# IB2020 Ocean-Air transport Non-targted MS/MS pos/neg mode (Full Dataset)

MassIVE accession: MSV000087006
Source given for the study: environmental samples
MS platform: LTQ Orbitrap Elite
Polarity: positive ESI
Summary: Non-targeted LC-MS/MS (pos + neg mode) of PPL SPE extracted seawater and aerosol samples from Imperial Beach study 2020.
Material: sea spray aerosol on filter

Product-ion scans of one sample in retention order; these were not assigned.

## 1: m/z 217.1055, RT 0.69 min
134.8531 : 1
147.0808 : 1
157.0652 : 1
157.1018 : 1
161.0973 : 1
163.0389 : 1
171.0806 : 1
175.0761 : 1
175.1119 : 1
181.9973 : 1
186.9686 : 1
193.8897 : 16
199.0746 : 2
199.1125 : 1
202.9640 : 1
211.9001 : 3
212.0083 : 1
217.1042 : 100

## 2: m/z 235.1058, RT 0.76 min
111.0533 : 17
113.9633 : 10
131.9738 : 16
151.0387 : 48
154.9897 : 3
159.1168 : 1
175.1118 : 1
175.1479 : 1
179.1070 : 1
183.9297 : 1
211.9306 : 2
217.1231 : 2
217.1595 : 2
235.1063 : 100

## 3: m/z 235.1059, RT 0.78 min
111.0531 : 16
113.9631 : 7
131.9740 : 12
151.0385 : 47
154.9903 : 2
159.1167 : 1
161.0958 : 1
172.9776 : 1
175.0751 : 1
175.1113 : 1
179.0695 : 1
189.1273 : 1
211.9319 : 2
217.1227 : 2
217.1581 : 2
229.9261 : 1
235.1061 : 100

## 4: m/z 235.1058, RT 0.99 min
109.0644 : 1
111.0532 : 16
113.9632 : 2
131.9743 : 3
151.0386 : 44
163.0270 : 2
181.0379 : 1
207.0536 : 11
217.0126 : 1
217.1217 : 2
217.1585 : 2
220.9907 : 1
225.0638 : 2
229.9269 : 1
235.1060 : 100

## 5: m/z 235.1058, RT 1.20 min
111.0531 : 16
131.9739 : 3
151.0385 : 41
189.0550 : 1
189.0903 : 1
217.0138 : 1
217.0982 : 2
217.1221 : 1
217.1587 : 2
235.1059 : 100

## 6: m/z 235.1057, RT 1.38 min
111.0533 : 14
113.9633 : 1
131.9738 : 2
147.1161 : 1
151.0387 : 43
175.0863 : 1
175.1107 : 1
189.0534 : 1
193.0490 : 1
199.1498 : 1
217.0128 : 3
217.0978 : 1
217.1582 : 1
235.1060 : 100

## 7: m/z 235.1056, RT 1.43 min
111.0532 : 19
113.9633 : 1
131.9733 : 2
151.0386 : 47
179.1067 : 1
189.0540 : 1
189.0893 : 1
189.1633 : 1
217.0123 : 4
217.0981 : 1
217.1212 : 1
217.1587 : 1
229.9287 : 1
235.1060 : 100

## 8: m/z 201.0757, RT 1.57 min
85.0278 : 4
95.0490 : 5
97.0645 : 4
109.0649 : 4
122.8465 : 3
129.1024 : 5
137.0593 : 32
141.0545 : 18
141.0659 : 4
145.1009 : 4
155.0698 : 43
165.0545 : 39
170.9523 : 3
173.0597 : 5
173.0956 : 4
183.0644 : 14
186.1333 : 3
201.0737 : 100

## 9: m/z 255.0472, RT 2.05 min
139.0365 : 3
149.0594 : 2
153.0533 : 3
163.0746 : 3
167.0320 : 2
167.0688 : 3
191.0703 : 7
193.0828 : 13
195.0637 : 4
197.0424 : 3
209.0414 : 2
209.0795 : 10
211.0565 : 4
223.0575 : 3
227.0312 : 3
237.0729 : 35
237.1244 : 3
255.0474 : 100

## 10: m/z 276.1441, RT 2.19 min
75.9710 : 21
89.0914 : 26
108.0895 : 23
125.8803 : 26
157.1257 : 22
161.0715 : 23
171.0659 : 25
209.0010 : 43
218.1081 : 51
232.2560 : 25
248.0908 : 24
253.0165 : 52
258.0744 : 63
258.1099 : 100
258.1486 : 35

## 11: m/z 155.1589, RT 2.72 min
91.0539 : 16
92.0601 : 30
121.0977 : 78
155.1588 : 100

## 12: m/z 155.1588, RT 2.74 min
91.0538 : 17
92.0601 : 29
109.0643 : 3
121.0977 : 76
137.0593 : 2
155.1587 : 100

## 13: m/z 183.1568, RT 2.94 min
123.0800 : 4
137.0957 : 2
165.0907 : 4
165.1462 : 100
183.1577 : 7

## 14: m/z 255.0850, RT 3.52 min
191.1061 : 2
195.0624 : 100
209.1168 : 3
219.1012 : 2
237.1112 : 3
255.0845 : 38

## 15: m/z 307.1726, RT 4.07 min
185.1363 : 100
186.1396 : 8
307.1730 : 79

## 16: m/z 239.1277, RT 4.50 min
123.0800 : 7
133.1011 : 8
137.0595 : 10
151.0752 : 8
161.0958 : 12
165.0905 : 17
175.1116 : 14
179.0700 : 19
179.1063 : 25
181.0852 : 9
193.0860 : 24
193.1217 : 29
203.1062 : 18
207.0655 : 8
207.1001 : 8
221.0806 : 17
221.1164 : 49
239.1251 : 100

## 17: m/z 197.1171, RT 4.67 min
95.0851 : 7
107.0853 : 5
109.1008 : 8
125.0958 : 6
133.1009 : 9
135.1165 : 4
137.0596 : 8
137.0959 : 25
139.0752 : 14
151.0753 : 5
151.1115 : 13
155.1064 : 48
161.0958 : 11
165.0547 : 5
165.0907 : 5
179.0703 : 5
179.1064 : 33
197.1185 : 100

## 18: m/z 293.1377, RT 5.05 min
187.1118 : 1
205.1216 : 1
215.1066 : 1
219.1006 : 1
229.1220 : 1
231.1355 : 1
233.0808 : 2
233.1163 : 3
247.0955 : 1
247.1320 : 2
249.1469 : 1
257.1162 : 1
257.1532 : 1
261.1115 : 1
275.0900 : 1
275.1262 : 3
275.1634 : 2
293.1351 : 100

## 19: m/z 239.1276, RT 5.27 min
137.0593 : 10
151.0746 : 7
161.0957 : 8
165.0904 : 7
175.1117 : 9
179.0701 : 15
179.1062 : 21
181.0858 : 7
193.0858 : 10
193.1220 : 21
195.0799 : 13
203.1066 : 12
207.1009 : 16
211.0750 : 7
221.0804 : 7
221.1167 : 44
221.1529 : 16
239.1249 : 100

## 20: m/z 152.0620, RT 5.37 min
103.0541 : 1
127.0544 : 1
145.0649 : 1
146.0683 : 1
150.0467 : 1
152.0622 : 100

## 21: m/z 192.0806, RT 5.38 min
119.0484 : 1
136.0388 : 1
150.0902 : 1
160.0746 : 1
164.0323 : 1
164.0697 : 1
164.0791 : 1
164.1059 : 1
169.0645 : 32
192.0808 : 100

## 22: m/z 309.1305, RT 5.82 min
86.0961 : 1
101.0596 : 1
137.0594 : 1
205.1212 : 1
245.1538 : 1
249.1099 : 1
249.1482 : 1
250.2164 : 1
251.2195 : 1
265.1413 : 1
273.1487 : 1
277.1055 : 1
291.1237 : 1
291.1587 : 2
291.1954 : 1
309.1311 : 100

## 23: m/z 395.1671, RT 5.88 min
179.0672 : 3
193.0842 : 3
209.0790 : 3
211.0564 : 3
223.0934 : 3
225.0733 : 4
239.0880 : 5
277.1411 : 3
281.0966 : 2
291.1181 : 3
291.1575 : 3
333.1660 : 2
335.1436 : 5
351.1787 : 3
363.1383 : 4
377.1627 : 3
377.1922 : 3
395.1638 : 100

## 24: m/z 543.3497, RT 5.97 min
54.9124 : 5
170.0613 : 5
184.0252 : 5
229.1406 : 6
239.1441 : 5
269.7984 : 5
462.2634 : 9
479.2981 : 31
511.3228 : 100
543.3554 : 42

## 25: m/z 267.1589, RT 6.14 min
179.1060 : 12
189.0909 : 11
189.1271 : 12
193.1221 : 11
195.0652 : 16
203.1426 : 12
207.1012 : 25
207.1372 : 19
221.1158 : 14
221.1530 : 21
223.0756 : 14
231.1373 : 24
235.0960 : 15
235.1314 : 13
249.1114 : 15
249.1478 : 61
249.1824 : 11
267.1566 : 100

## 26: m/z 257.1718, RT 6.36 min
165.0914 : 1
168.0891 : 1
179.1066 : 1
197.0960 : 1
197.1322 : 1
201.0913 : 1
211.0756 : 1
211.1119 : 1
211.1480 : 1
215.0690 : 1
215.1053 : 1
215.1432 : 1
229.0849 : 2
229.1209 : 2
239.0685 : 1
239.1065 : 2
239.1432 : 1
257.1719 : 100

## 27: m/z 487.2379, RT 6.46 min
64.0912 : 6
107.8772 : 6
125.0957 : 8
135.0791 : 11
137.0584 : 10
153.0550 : 6
181.0844 : 10
187.0934 : 7
200.0761 : 6
211.9424 : 6
225.1096 : 6
229.1406 : 36
237.0737 : 6
255.1128 : 100
273.1661 : 73
404.6801 : 6
427.2249 : 11
469.1667 : 11

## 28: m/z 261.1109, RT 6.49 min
173.0959 : 1
201.0906 : 1
201.1268 : 1
205.0853 : 1
215.1063 : 1
215.1422 : 1
219.1004 : 1
229.0856 : 1
233.1173 : 1
233.1518 : 1
243.1007 : 2
243.1370 : 2
243.1732 : 1
261.1093 : 100

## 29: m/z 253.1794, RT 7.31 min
95.0852 : 9
107.0851 : 8
109.0645 : 15
121.1006 : 7
123.0803 : 8
133.1007 : 8
175.1112 : 7
179.1063 : 9
193.1219 : 14
207.1370 : 10
217.1225 : 8
217.1578 : 10
221.1169 : 16
225.0911 : 15
225.1268 : 8
235.1316 : 21
235.1685 : 84
253.1767 : 100

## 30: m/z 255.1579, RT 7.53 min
135.0803 : 1
135.1167 : 1
195.1014 : 1
195.1170 : 1
209.0957 : 1
209.1536 : 1
213.0897 : 1
213.1268 : 1
219.1369 : 1
223.1331 : 1
227.0702 : 1
227.1053 : 1
227.1416 : 1
237.0914 : 1
237.1275 : 1
237.1487 : 1
237.1818 : 1
255.1563 : 100

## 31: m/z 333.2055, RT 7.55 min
107.0852 : 5
151.0744 : 3
159.1167 : 3
173.1322 : 25
185.1324 : 3
189.1633 : 7
217.1584 : 4
219.1384 : 3
241.1942 : 8
259.2054 : 8
269.1894 : 5
273.1479 : 4
287.1629 : 4
287.1994 : 19
289.1762 : 3
315.1572 : 5
315.1939 : 9
333.2030 : 100

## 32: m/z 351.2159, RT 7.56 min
137.0952 : 2
165.0897 : 2
181.0827 : 3
193.0834 : 4
195.0621 : 3
195.0992 : 2
207.0992 : 6
209.0769 : 2
209.1151 : 2
223.0934 : 3
223.1290 : 2
235.1313 : 2
291.1559 : 4
315.1549 : 2
319.1512 : 3
333.1669 : 3
333.2031 : 5
351.2123 : 100

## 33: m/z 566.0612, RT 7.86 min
502.0477 : 4
520.0559 : 100
548.0509 : 27
566.0615 : 37

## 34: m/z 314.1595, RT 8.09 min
180.1139 : 50
219.1381 : 43
230.0923 : 100
296.1680 : 73

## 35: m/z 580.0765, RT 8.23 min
502.0441 : 11
520.0551 : 100
562.0657 : 19
580.0760 : 37

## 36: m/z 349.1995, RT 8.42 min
99.0798 : 2
165.0907 : 1
173.1320 : 1
191.1053 : 3
205.1216 : 1
215.1052 : 2
217.1218 : 2
233.1163 : 3
251.1277 : 1
257.1895 : 19
261.1480 : 2
285.1842 : 5
289.1781 : 3
303.1940 : 3
313.1791 : 2
331.1897 : 8
331.2253 : 2
349.1972 : 100

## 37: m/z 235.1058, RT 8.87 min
111.0534 : 20
151.0389 : 50
152.0422 : 3
235.1060 : 100

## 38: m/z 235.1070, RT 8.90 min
111.0534 : 18
151.0389 : 46
152.0423 : 2
235.1060 : 100

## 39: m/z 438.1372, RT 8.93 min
185.1143 : 4
247.0896 : 3
270.2800 : 2
274.1125 : 3
275.1201 : 3
335.1709 : 8
392.1040 : 6
397.1101 : 12
410.1160 : 34
415.1216 : 100
429.1371 : 2
433.1328 : 97
438.1382 : 27

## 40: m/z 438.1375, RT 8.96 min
233.0737 : 7
234.0866 : 4
247.0930 : 3
270.2790 : 5
274.1111 : 4
275.1200 : 8
277.1409 : 3
313.0277 : 3
327.0449 : 6
335.1700 : 4
354.0683 : 5
392.1045 : 12
397.1096 : 11
410.1159 : 62
415.1213 : 100
433.1325 : 93
438.1396 : 25

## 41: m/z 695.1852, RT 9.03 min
65.0084 : 4
70.9218 : 5
81.0698 : 5
83.0140 : 5
135.1185 : 5
184.0725 : 5
229.1403 : 6
242.1809 : 5
251.1229 : 5
277.2163 : 6
319.7865 : 5
635.6662 : 5
679.0564 : 7
695.1854 : 100

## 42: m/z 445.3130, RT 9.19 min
444.2854 : 1
445.2564 : 12
445.3126 : 100

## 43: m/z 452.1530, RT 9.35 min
54.0085 : 9
68.0373 : 11
74.0313 : 12
173.1336 : 11
174.8074 : 10
263.0622 : 11
280.7229 : 12
339.7493 : 10
375.0576 : 11
406.1226 : 11
424.1329 : 47
429.1371 : 100
445.0091 : 12
447.0935 : 12
447.1472 : 98
452.1556 : 42

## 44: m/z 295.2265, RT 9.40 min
81.0695 : 20
95.0853 : 29
107.0855 : 18
109.1009 : 30
121.1013 : 29
123.1168 : 21
125.0961 : 17
133.1015 : 18
135.1169 : 34
139.1117 : 20
151.0754 : 17
161.1326 : 17
217.1954 : 18
221.1528 : 18
235.2052 : 22
249.2211 : 25
259.2065 : 19
277.2162 : 100

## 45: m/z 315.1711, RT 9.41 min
114.9612 : 3
115.9672 : 1
153.1019 : 3
154.1082 : 35
170.0854 : 67
181.0870 : 2
186.1649 : 3
187.1114 : 16
199.1112 : 2
227.1435 : 2
269.1898 : 5
283.1144 : 1
297.1825 : 4
297.2190 : 2
315.1676 : 100

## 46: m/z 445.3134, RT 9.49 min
95.0855 : 6
109.1011 : 6
119.0857 : 4
121.1014 : 7
135.0806 : 6
149.0962 : 4
151.1121 : 4
153.0905 : 5
165.0912 : 6
193.1224 : 4
205.1219 : 5
259.1324 : 5
261.1105 : 6
261.1481 : 4
275.1634 : 4
427.2845 : 6
431.9991 : 7
445.3077 : 100

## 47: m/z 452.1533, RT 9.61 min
73.8736 : 6
195.1000 : 4
205.0416 : 8
219.0585 : 4
261.1442 : 4
289.1356 : 6
299.0139 : 6
307.1875 : 4
358.0640 : 6
368.0819 : 6
382.0843 : 7
396.0982 : 6
406.1195 : 26
424.1320 : 100
429.1384 : 16
434.2756 : 6
447.1440 : 12
452.1472 : 8

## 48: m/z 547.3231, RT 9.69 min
109.1012 : 6
125.0964 : 4
133.1017 : 4
135.0805 : 5
135.1167 : 6
163.1117 : 6
177.1267 : 4
187.0937 : 5
193.1234 : 5
229.1405 : 4
235.1318 : 4
245.1170 : 3
247.1320 : 4
263.1624 : 3
275.1614 : 7
361.1992 : 3
375.2145 : 3
547.3217 : 100

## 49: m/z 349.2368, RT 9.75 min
127.0750 : 11
165.0908 : 5
175.1479 : 4
193.0854 : 4
197.1162 : 6
205.1597 : 4
217.1572 : 4
239.1787 : 4
257.1898 : 16
259.1691 : 6
273.1844 : 6
289.2142 : 5
291.1958 : 5
299.1999 : 9
313.2141 : 4
317.2107 : 5
331.2250 : 9
349.2332 : 100

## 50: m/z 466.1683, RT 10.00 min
109.1013 : 4
233.0733 : 9
247.0896 : 7
261.1083 : 3
303.1520 : 10
326.0404 : 3
327.0475 : 5
372.0800 : 4
382.1001 : 8
396.1012 : 4
410.1170 : 4
420.1350 : 12
425.1449 : 4
438.1469 : 100
443.1523 : 34
455.9973 : 4
461.1635 : 34
466.1664 : 9

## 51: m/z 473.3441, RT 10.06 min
472.3171 : 1
473.2868 : 15
473.3434 : 100

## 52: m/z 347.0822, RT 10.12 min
95.0853 : 1
109.1008 : 1
123.0798 : 1
161.0956 : 1
165.0908 : 1
173.0960 : 2
213.1268 : 1
223.1114 : 1
241.1219 : 1
251.1424 : 1
266.1664 : 1
287.2001 : 1
305.0353 : 1
311.2012 : 2
329.2103 : 1
329.2465 : 1
332.0601 : 1
347.0823 : 100

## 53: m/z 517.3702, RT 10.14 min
517.3121 : 12
517.3712 : 100

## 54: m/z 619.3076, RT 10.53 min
125.0773 : 1
193.0573 : 1
261.2419 : 1
264.8116 : 1
423.9675 : 1
499.3585 : 3
559.3622 : 1
619.3011 : 100

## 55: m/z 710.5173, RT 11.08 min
143.0835 : 4
157.0856 : 7
185.2235 : 4
199.1337 : 4
221.8363 : 5
440.2082 : 4
441.2097 : 4
471.4755 : 4
495.2649 : 15
496.2682 : 68
497.2724 : 82
551.3279 : 10
552.3300 : 59
553.3337 : 100
607.3947 : 4
608.3907 : 9
609.3975 : 46
687.2247 : 4

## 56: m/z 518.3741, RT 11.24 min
305.1301 : 4
361.1919 : 100
417.2544 : 84
473.3167 : 25
518.3668 : 15

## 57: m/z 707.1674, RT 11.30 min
74.0969 : 9
80.0853 : 8
170.1733 : 9
180.8265 : 8
197.0778 : 16
222.9478 : 10
223.7755 : 9
278.2059 : 9
313.1479 : 10
342.3868 : 9
368.3773 : 9
382.2992 : 10
410.2890 : 10
423.1969 : 18
546.3826 : 10
662.1979 : 11
675.6834 : 9
707.1693 : 100

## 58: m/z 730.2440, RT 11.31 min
58.9058 : 82
114.8606 : 87
132.9750 : 100
134.0456 : 82
152.0283 : 96
152.8497 : 97
180.8683 : 89
206.8179 : 83
265.7139 : 78
362.2164 : 75
364.7282 : 79

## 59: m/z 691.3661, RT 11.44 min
435.2317 : 2
489.3479 : 1
519.3650 : 2
571.4142 : 5
572.4073 : 1
691.3643 : 100

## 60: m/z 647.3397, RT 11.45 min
86.9346 : 1
97.0842 : 1
168.0722 : 1
173.0705 : 1
181.0841 : 1
230.2847 : 1
303.7863 : 1
335.1791 : 1
343.6837 : 1
405.2218 : 1
415.3528 : 1
458.3203 : 1
475.3337 : 2
482.2783 : 1
489.3523 : 2
527.3848 : 4
572.4110 : 1
647.3325 : 100
